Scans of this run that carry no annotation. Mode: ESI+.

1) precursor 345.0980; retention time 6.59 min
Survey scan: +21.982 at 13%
High: 310.058, 199.022, 136.065, 253.039, 283.051, 70.070, 81.036, 181.992 | Mid: 98.987, 209.041

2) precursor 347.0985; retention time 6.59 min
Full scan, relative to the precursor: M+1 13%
High: 347.099, 72.083, 81.038, 84.084, 98.985, 140.003, 142.051, 158.019, 284.163, 345.099

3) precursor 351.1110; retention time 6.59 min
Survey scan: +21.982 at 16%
High: 119.030, 162.026, 76.022, 179.054 | Mid: 222.063, 204.050, 205.039, 177.036, 84.047, 199.078

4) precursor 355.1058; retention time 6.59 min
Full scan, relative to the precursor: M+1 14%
High: 124.011, 209.027, 119.032, 84.046, 130.056, 179.057, 341.924, 162.027, 181.070, 275.039

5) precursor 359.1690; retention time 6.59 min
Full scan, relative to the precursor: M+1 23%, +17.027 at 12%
High: 70.067, 155.084 | Mid: 127.091, 88.079, 187.081, 109.076, 116.079, 129.079, 134.048, 141.071

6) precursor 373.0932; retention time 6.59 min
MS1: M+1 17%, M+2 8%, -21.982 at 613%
High: 129.108 | Mid: 84.082, 373.094, 70.065, 116.074, 244.050, 240.140, 328.068

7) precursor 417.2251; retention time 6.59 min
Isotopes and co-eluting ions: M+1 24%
High: 417.225, 175.123 | Mid: 129.108, 287.140, 70.065, 116.073, 269.137, 102.059, 112.091, 114.056

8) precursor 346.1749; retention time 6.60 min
High: 70.066, 98.988, 193.035, 216.999 | Mid: 199.122, 227.029, 253.014, 268.071, 271.013, 283.018

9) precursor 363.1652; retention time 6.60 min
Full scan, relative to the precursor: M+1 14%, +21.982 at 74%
High: 102.058, 187.076, 217.086, 129.070, 84.047, 199.074 | Mid: 106.059, 141.073, 159.082, 40.964

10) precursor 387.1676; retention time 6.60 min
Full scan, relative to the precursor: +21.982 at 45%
High: 184.080 | Mid: 86.098, 346.066

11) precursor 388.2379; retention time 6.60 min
High: 184.078, 129.058, 158.097, 255.120, 185.080, 70.066, 115.091, 175.128, 100.042, 272.143

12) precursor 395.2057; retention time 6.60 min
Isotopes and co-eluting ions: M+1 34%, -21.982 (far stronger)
High: 298.153, 129.060, 151.062, 185.082, 280.137, 352.068, 371.180, 388.218, 70.066, 78.991

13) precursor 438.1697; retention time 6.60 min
High: 162.058, 102.058, 135.076, 214.078, 222.132 | Mid: 70.064, 77.875, 99.942, 104.944, 120.048

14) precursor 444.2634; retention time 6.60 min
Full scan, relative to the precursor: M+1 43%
High: 129.105, 444.261 | Mid: 230.157, 200.150, 311.185, 329.204, 84.087, 216.141, 228.176, 229.130

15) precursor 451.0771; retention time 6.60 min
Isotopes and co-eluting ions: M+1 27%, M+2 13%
High: 129.101, 255.160, 444.297, 451.082, 110.073, 110.983, 125.079, 156.078, 179.048, 200.143

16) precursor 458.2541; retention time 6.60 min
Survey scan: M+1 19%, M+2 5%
High: 458.256 | Mid: 197.110, 361.203, 343.188, 172.116, 116.073 | Low: 169.069, 70.068, 129.106, 255.151

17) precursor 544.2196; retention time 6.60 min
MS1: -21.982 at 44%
High: 458.265, 544.225, 343.188 | Mid: 197.114, 361.198, 308.141, 429.192, 47.030, 70.055, 73.971

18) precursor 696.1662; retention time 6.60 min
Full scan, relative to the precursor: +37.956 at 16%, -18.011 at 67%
High: 348.084, 374.064, 389.072, 544.225, 679.133 | Mid: 70.901, 108.961, 138.070, 214.065, 227.120

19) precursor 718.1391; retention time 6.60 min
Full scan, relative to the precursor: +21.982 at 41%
High: 60.045, 73.893, 81.950, 94.934, 101.103, 207.964, 250.059, 273.071, 274.084, 282.841

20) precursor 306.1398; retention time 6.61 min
High: 74.062, 130.053, 84.047, 177.046, 85.045 | Mid: 131.049, 181.066, 185.042, 102.059, 92.020

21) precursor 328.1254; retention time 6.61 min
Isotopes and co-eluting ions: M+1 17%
High: 70.064, 185.099, 74.063, 116.073 | Mid: 177.036, 110.078, 130.052, 199.080, 98.988, 124.041

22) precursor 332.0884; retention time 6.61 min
High: 136.064 | Mid: 81.036

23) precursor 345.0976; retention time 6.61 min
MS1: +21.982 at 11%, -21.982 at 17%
High: 310.053, 199.025, 136.069, 328.078, 81.036, 203.048, 226.075, 251.075, 283.054, 70.067

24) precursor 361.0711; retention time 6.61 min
High: 215.126, 70.068, 187.109, 158.097, 112.043, 130.093, 172.116, 310.063, 74.063, 84.086

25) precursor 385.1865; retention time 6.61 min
High: 70.067, 134.029, 136.064, 198.132, 270.120, 298.109 | Mid: 116.076, 88.024, 155.091, 196.070

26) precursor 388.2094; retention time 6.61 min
High: 129.057, 388.213, 175.127, 70.068, 184.082, 255.127, 101.066, 272.140 | Mid: 87.056, 100.046

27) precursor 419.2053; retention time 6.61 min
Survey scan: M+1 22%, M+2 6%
High: 419.203, 175.121 | Mid: 273.131, 158.097, 70.068, 71.089, 112.088, 401.190, 116.079, 149.026

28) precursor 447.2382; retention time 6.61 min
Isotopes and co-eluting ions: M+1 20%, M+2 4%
High: 447.234, 175.123 | Mid: 287.142, 269.137, 158.095, 116.071 | Low: 429.227, 332.161, 403.205, 255.109

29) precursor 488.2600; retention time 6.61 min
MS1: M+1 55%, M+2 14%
High: 447.240, 240.147, 269.135, 148.067, 175.138, 244.136, 470.241 | Mid: 70.067, 129.105, 169.109

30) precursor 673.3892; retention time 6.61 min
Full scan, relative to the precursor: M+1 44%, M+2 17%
High: 673.388 | Mid: 488.276 | Low: 70.067, 123.127, 148.034, 154.097, 154.953, 166.812, 190.785, 222.220

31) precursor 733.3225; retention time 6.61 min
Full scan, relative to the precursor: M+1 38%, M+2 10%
High: 635.339, 733.319 | Mid: 673.399

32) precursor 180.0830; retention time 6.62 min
High: 56.967, 45.036, 57.076, 88.082, 137.113 | Mid: 69.935, 70.068, 81.078, 85.023, 89.065

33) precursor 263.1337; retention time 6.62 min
High: 84.083, 129.106, 159.096, 70.067, 113.091, 114.104, 116.070, 117.077, 130.066, 175.123

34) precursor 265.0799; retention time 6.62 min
High: 122.075 | Mid: 144.050, 81.048, 223.990

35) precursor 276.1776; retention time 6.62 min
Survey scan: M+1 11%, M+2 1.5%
High: 70.068, 175.123 | Mid: 112.088, 259.149, 60.057, 115.091, 116.073, 44.051, 84.046, 102.056

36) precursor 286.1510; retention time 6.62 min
High: 70.067, 189.092 | Mid: 86.061, 114.059, 129.069, 68.050, 70.954, 74.062, 110.079, 158.096

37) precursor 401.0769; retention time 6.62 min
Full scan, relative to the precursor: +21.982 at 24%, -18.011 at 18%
High: 155.014 | Mid: 98.989, 70.069, 173.029, 234.987, 211.047, 342.917, 84.080, 97.034, 229.053

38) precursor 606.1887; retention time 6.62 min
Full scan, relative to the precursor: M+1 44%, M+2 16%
High: 606.194, 171.086 | Mid: 155.014, 258.062, 373.173, 520.205, 52.026, 55.935, 98.990, 120.078

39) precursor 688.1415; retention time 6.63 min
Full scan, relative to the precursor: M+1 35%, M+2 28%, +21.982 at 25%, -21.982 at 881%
High: 671.114, 688.132, 514.062, 649.136, 250.096, 72.082, 222.090, 341.061, 348.084, 398.077

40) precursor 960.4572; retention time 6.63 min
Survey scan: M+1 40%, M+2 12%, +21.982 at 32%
High: 507.288, 960.464, 657.264 | Mid: 304.196, 669.353, 204.092, 292.114, 366.153

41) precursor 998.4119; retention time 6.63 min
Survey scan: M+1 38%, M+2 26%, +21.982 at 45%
High: 998.410, 507.279, 960.464, 657.267, 669.346 | Mid: 304.201, 187.112, 204.094, 292.114, 366.161

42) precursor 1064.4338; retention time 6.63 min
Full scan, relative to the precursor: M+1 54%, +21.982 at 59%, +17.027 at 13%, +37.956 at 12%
High: 1064.439, 1046.422, 611.273, 761.235, 998.424, 773.311, 968.425 | Mid: 548.001, 669.346, 755.329

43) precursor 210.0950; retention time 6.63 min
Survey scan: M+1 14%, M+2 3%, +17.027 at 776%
High: 59.050, 44.051, 110.078, 146.078 | Mid: 41.041, 43.018, 57.036, 85.987, 87.052, 93.046

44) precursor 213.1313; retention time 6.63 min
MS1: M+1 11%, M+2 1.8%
High: 70.067 | Mid: 116.074

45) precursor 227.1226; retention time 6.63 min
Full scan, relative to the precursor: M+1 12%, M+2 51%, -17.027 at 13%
High: 110.073 | Mid: 156.081, 122.075, 95.063, 164.086, 83.063 | Low: 93.046

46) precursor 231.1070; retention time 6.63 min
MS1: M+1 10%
High: 70.067

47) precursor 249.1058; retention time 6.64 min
High: 70.067 | Mid: 102.060, 56.053, 74.064, 84.047 | Low: 58.998, 112.041, 120.071, 132.056, 140.073

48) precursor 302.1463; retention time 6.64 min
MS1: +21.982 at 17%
High: 70.067 | Mid: 127.088, 141.105, 86.064, 245.129

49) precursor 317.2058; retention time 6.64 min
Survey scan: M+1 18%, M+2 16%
High: 147.083, 70.066, 317.203, 175.123, 203.158, 255.115, 282.168, 112.086, 114.071, 115.091

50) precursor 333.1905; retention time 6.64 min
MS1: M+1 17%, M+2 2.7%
High: 129.106, 84.083, 204.138, 130.088, 147.117, 102.058, 333.194 | Mid: 112.044, 60.046, 136.066

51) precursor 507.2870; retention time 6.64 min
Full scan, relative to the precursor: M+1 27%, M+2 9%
High: 187.112, 126.057, 204.090, 186.081, 84.083, 129.108, 159.118, 138.055, 144.070, 168.067

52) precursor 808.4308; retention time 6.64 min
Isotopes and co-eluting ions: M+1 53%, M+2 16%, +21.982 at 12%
High: 808.432 | Low: 131.982, 155.077, 321.367, 392.419, 447.906, 451.801, 461.088, 462.686, 485.212

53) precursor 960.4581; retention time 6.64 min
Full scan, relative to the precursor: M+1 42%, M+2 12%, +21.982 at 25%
High: 507.291, 960.464, 657.257, 669.342 | Mid: 304.201, 808.436, 204.092, 366.153, 292.110 | Low: 187.114

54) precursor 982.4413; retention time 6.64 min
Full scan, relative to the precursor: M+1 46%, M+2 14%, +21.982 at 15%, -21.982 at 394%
High: 982.448 | Mid: 507.291, 691.332, 960.473 | Low: 304.201, 657.267, 669.360, 222.028, 292.110, 96.092

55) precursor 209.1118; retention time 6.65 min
High: 149.118, 69.074, 109.083, 137.082, 143.856, 159.157, 163.120, 193.152, 137.961, 141.040

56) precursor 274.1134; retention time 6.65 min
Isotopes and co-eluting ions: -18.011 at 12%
High: 169.066, 171.086, 84.047, 125.072, 199.078, 99.060, 181.068 | Mid: 153.069, 95.063, 116.071

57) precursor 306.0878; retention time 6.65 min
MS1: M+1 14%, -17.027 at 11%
High: 130.053, 177.040, 74.062, 131.049, 84.046, 113.039, 85.043 | Mid: 92.017, 185.044, 186.026

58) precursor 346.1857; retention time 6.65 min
High: 98.987, 60.059, 70.067, 158.096, 175.124, 177.040, 181.049, 199.979, 227.022, 311.068

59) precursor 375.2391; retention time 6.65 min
High: 70.065, 84.082, 110.032, 116.074, 130.090, 175.124, 183.123, 243.092, 357.236, 53.016

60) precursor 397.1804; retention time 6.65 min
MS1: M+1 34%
High: 100.078 | Mid: 250.103, 136.062

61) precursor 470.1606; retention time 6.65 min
High: 213.131, 295.100 | Mid: 100.078, 70.069, 129.108, 323.102, 208.065, 337.197, 355.210 | Low: 116.074

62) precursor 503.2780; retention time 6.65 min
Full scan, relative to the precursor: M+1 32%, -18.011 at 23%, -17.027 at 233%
High: 503.282 | Mid: 213.126, 170.025, 175.128, 242.131, 245.127, 295.110 | Low: 101.073, 129.103, 133.108

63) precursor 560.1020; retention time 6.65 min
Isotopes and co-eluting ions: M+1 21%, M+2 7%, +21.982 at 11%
High: 136.067, 348.084, 428.057 | Mid: 97.030, 560.108, 503.266, 524.090

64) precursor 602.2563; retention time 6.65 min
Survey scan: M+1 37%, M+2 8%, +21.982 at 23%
High: 327.126, 602.252 | Mid: 258.116, 408.252, 348.084, 456.173, 585.226, 101.076, 136.065, 345.148

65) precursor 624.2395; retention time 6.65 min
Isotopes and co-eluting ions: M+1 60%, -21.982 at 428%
High: 624.236 | Mid: 602.248, 213.092, 327.137, 431.066, 478.158 | Low: 101.024, 127.836, 191.050, 221.092

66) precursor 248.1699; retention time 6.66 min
High: 84.082, 130.088, 74.062, 129.108, 136.070 | Mid: 56.049, 168.108, 71.055, 72.086, 75.013

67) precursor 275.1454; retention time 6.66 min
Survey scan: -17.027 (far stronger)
High: 70.067, 116.073, 175.124 | Mid: 112.092, 115.094, 118.059, 170.084, 198.084, 60.057, 71.050

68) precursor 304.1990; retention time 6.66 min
High: 84.044, 129.018, 130.088, 211.020, 286.055, 74.006, 83.063, 156.072, 173.099, 175.026

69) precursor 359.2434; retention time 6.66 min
High: 70.065, 88.077 | Mid: 262.107, 84.046, 102.056, 113.079, 116.071, 129.101, 130.051, 141.101

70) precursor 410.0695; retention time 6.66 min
High: 136.065, 81.039 | Mid: 70.067, 88.077, 236.126, 243.175, 359.144, 359.255, 53.043, 107.928

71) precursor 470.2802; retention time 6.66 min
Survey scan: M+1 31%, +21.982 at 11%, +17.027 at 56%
High: 213.128, 295.108, 129.108 | Mid: 70.065, 355.215, 116.070, 337.210 | Low: 208.073, 238.078, 240.143

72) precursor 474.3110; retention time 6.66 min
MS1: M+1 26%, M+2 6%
High: 474.312, 129.106 | Mid: 323.181, 230.163, 377.218, 189.167 | Low: 84.080, 213.096, 70.064, 212.145

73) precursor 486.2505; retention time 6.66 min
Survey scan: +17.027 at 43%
High: 486.252 | Mid: 474.309, 272.184, 371.174, 374.058, 389.182, 70.067, 129.101, 255.120 | Low: 86.095

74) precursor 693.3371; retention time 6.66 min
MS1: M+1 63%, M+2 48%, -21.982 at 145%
High: 693.339, 486.255, 258.118 | Mid: 67.900, 128.988, 178.135, 201.092, 213.075, 215.854, 229.107

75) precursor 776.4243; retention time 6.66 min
High: 776.424 | Mid: 373.387, 626.330, 693.306, 732.412, 49.961, 57.967, 120.080, 129.154, 130.867

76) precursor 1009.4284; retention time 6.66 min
High: 1009.426 | Mid: 776.416 | Low: 163.915, 210.223, 223.128, 229.119, 292.309, 429.914, 541.317, 594.794

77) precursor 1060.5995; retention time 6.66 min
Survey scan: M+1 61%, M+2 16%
High: 1060.604 | Mid: 1009.431 | Low: 1009.560, 979.305, 1009.248, 1009.886, 62.968, 71.905, 243.839, 244.254

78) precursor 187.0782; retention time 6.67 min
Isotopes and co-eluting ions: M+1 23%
High: 60.058, 70.069, 142.041, 82.071, 83.064, 84.050, 87.094, 99.061, 170.044, 173.166

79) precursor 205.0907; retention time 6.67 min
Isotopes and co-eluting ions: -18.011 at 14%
High: 84.047, 102.056, 130.055 | Low: 56.050, 148.066

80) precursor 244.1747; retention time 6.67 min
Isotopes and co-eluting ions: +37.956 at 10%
High: 84.082 | Mid: 70.065, 116.074, 185.099 | Low: 56.050, 112.053, 129.106

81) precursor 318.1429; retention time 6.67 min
High: 70.068, 84.082 | Mid: 147.085, 158.103, 186.093, 253.132, 283.172, 40.963, 45.944, 71.068

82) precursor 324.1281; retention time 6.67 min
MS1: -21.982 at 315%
High: 177.040, 178.041, 130.056, 78.984, 84.047, 85.039, 92.017, 131.050, 289.084 | Mid: 46.067

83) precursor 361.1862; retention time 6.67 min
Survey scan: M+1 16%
High: 129.104, 84.083, 130.087, 147.115, 226.125, 88.041, 262.144 | Mid: 361.187, 100.039, 209.098

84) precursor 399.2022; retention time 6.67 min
High: 250.101, 136.067 | Mid: 70.065, 97.033, 102.058, 199.114, 340.921, 84.083, 100.081, 227.111

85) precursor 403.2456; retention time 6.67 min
High: 403.247, 175.126, 70.067, 72.082, 136.070, 240.180, 250.109, 269.128 | Mid: 83.089, 110.070

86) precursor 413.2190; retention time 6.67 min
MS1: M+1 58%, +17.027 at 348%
High: 187.106, 227.105, 70.067, 116.073, 217.092, 298.150, 184.081, 199.114, 290.055, 369.238

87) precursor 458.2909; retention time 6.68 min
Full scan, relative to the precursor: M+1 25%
High: 458.289 | Mid: 129.106, 244.169, 441.259, 346.052, 440.273, 70.065, 237.142, 353.242, 399.249

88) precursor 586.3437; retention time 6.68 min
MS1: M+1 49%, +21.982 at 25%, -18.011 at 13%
High: 458.289, 180.093, 108.124, 369.190, 386.260 | Mid: 53.937, 68.064, 91.068, 91.874, 190.139

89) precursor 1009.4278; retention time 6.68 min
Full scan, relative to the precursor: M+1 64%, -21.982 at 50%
High: 1009.422 | Mid: 586.348, 386.257, 415.806 | Low: 204.900, 212.106, 219.170, 274.098, 314.214, 433.181

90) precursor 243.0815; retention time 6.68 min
High: 122.073, 100.977, 135.082, 151.071, 48.930, 69.076, 84.044, 85.034, 91.982, 96.088

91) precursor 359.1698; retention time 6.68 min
High: 70.067 | Mid: 141.106, 88.077, 127.092, 155.091, 148.060, 199.078, 84.051, 102.056, 116.073

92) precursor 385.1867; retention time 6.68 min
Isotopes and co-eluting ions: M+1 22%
High: 70.065, 270.122, 116.074, 136.064 | Mid: 198.129, 155.084, 134.029, 231.102, 127.091, 288.133

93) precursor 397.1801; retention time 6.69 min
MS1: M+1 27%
High: 100.077 | Mid: 250.105, 120.047, 136.067, 121.052, 97.030 | Low: 72.049

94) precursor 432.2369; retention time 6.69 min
High: 432.234, 100.077, 175.123 | Mid: 129.101, 74.061, 101.072, 120.046, 187.145, 194.110, 197.062

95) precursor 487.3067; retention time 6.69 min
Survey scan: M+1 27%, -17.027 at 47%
High: 487.306, 226.163 | Mid: 343.245, 308.099, 152.047, 129.108, 179.050, 224.114, 388.243, 189.036

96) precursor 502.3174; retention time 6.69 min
High: 487.313, 415.147, 155.026, 209.100, 226.166, 243.160, 258.069, 308.101, 324.061, 382.152

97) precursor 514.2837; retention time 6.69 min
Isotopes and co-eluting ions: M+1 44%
High: 514.279 | Mid: 502.182, 70.067, 115.089, 206.067, 233.054, 417.225, 75.075, 110.075, 114.053

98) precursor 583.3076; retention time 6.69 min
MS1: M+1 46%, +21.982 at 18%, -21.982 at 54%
High: 583.300 | Mid: 213.128, 371.177, 514.311 | Low: 42.905, 70.067, 94.914, 131.898, 146.069, 213.777

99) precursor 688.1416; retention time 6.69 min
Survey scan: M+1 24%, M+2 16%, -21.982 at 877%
High: 649.128, 514.072, 688.142, 671.114, 250.107 | Mid: 203.086, 370.062, 422.021, 666.356, 200.936

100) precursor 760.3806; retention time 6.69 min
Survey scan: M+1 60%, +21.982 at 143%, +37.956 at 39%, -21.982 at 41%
High: 760.390 | Mid: 332.161, 429.232, 411.222, 431.101, 570.943, 627.350, 758.055 | Low: 164.197, 178.229

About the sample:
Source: Homo sapiens
MS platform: ABI Sciex 6600 TripleTOF
Sample: strain: MCF-7; material: breast cancer cells; genotype: wild type; chromatography: Reversed phase; ACQUITY UPLC BEH Amide (100 x 2.1mm,1.7um)
Dataset: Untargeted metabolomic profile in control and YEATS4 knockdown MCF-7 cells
